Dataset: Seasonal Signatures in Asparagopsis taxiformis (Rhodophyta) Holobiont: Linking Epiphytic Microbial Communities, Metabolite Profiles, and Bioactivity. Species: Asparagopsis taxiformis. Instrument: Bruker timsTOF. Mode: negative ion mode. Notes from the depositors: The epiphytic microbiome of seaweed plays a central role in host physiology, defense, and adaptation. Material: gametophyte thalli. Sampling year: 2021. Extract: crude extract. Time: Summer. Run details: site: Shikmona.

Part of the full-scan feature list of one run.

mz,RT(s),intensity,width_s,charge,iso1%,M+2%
202.867,139,8.6e3,50,-,-,-
206.862,140,6.6e3,54,-,-,-
188.917,140,2.0e3,54,-,-,-
439.647,140,1.6e3,63,-,-,-
140.933,141,1.1e3,9,-,-,-
442.642,145,1.5e3,34,-,-,-
218.872,150,1.1e3,11,-,-,-
531.629,152,6.1e3,80,-,-,-
404.724,152,4.9e3,83,-,-,-
374.776,152,1.3e3,11,-,-,-
226.830,153,6.6e3,172,-,-,-
426.693,154,7.2e3,68,-,-,-
576.587,155,1.7e3,31,-,-,-
396.742,155,1.1e3,8,-,-,-
440.644,156,8.5e3,126,-,-,-
114.895,156,1.3e3,11,-,-,-
421.738,158,1.9e3,64,-,-,-
218.871,160,1.2e3,16,-,-,-
442.642,161,1.2e3,10,-,-,-
312.823,162,8.0e3,46,-,-,-
166.897,162,2.6e3,98,-,-,-
396.757,163,1.3e3,23,-,-,-
141.017,169,1.6e3,46,-,-,-
208.843,172,1.6e3,17,-,-,-
210.888,178,1.5e3,12,-,-,-
261.837,178,1.3e3,10,-,-,-
118.954,183,1.9e3,73,-,-,-
332.720,184,1.4e3,7,-,-,-
454.619,184,1.3e3,11,-,-,-
240.873,185,2.5e3,49,-,-,-
320.799,187,1.4e3,25,-,-,-
230.871,190,1.5e3,43,-,-,-
286.739,193,1.6e3,27,-,-,-
253.093,196,1.7e3,13,-,-,-
238.876,197,2.1e3,34,-,-,-
230.811,200,9.2e3,87,-,-,-
246.817,201,2.3e3,67,-,-,-
228.813,204,9.1e3,93,-,-,-
118.890,205,1.1e3,9,-,-,-
250.812,206,3.1e3,74,-,-,-
248.814,208,4.0e3,74,-,-,-
396.712,210,1.6e3,30,-,-,-
116.928,210,1.3e3,6,-,-,-
330.721,211,7.7e3,50,-,-,-
400.707,211,5.1e3,46,-,-,-
398.709,211,4.9e3,42,-,-,-
148.946,212,6.8e3,45,-,-,-
358.716,212,2.5e3,54,-,-,-
197.876,212,2.0e3,34,-,-,-
402.705,213,2.8e3,45,-,-,-
352.722,213,1.5e3,28,-,-,-
356.718,214,5.0e3,48,-,-,-
212.886,215,3.0e3,34,-,-,-
210.889,215,2.4e3,45,-,-,-
332.720,215,2.1e3,50,-,-,-
214.883,216,1.5e3,20,-,-,-
208.842,216,1.3e3,16,-,-,-
354.720,220,4.4e3,46,-,-,-
254.749,220,4.0e3,78,-,-,-
218.871,220,2.1e3,140,-,-,-
186.921,220,1.2e3,9,-,-,-
248.756,221,4.5e3,66,-,-,-
294.743,221,2.3e3,64,-,-,-
140.933,222,7.5e3,35,-,-,-
296.742,222,2.6e3,65,-,-,-
142.930,222,1.6e3,18,-,-,-
324.727,223,4.5e3,43,-,-,-
193.882,223,3.2e3,29,-,-,-
200.867,223,1.3e3,5,-,-,-
304.804,228,1.3e3,21,-,-,-
240.880,229,1.5e3,16,-,-,-
180.827,237,7.4e3,79,-,-,-
184.823,237,6.8e3,84,-,-,-
298.740,239,2.2e3,56,-,-,-
216.923,241,1.7e3,39,-,-,-
138.875,242,2.5e3,171,-,-,-
282.843,243,4.7e3,51,-,-,-
284.839,243,3.0e3,67,-,-,-
218.920,244,1.6e3,40,-,-,-
136.877,246,1.8e3,115,-,-,-
176.909,248,3.5e3,22,-,-,-
224.877,248,1.5e3,30,-,-,-
244.817,250,3.0e3,22,-,-,-
230.871,250,1.6e3,21,-,-,-
286.828,251,1.5e3,15,-,-,-
174.912,252,3.7e3,22,-,-,-
517.860,252,3.4e3,22,-,-,-
328.789,253,1.2e3,20,-,-,-
184.883,256,1.3e3,8,-,-,-
240.881,258,1.6e3,34,-,-,-
434.784,258,1.2e3,11,-,-,-
377.171,258,1.2e3,6,-,-,-
420.187,259,3.0e3,6,-,-,-
166.931,259,1.2e3,6,-,-,-
279.072,260,9.0e3,24,-,-,-
235.082,261,9.0e3,25,-,-,-
367.895,263,5.8e3,31,-,-,-
360.736,263,4.1e3,23,-,-,-
612.757,263,3.0e3,24,-,-,-
168.946,263,1.6e3,12,-,-,-
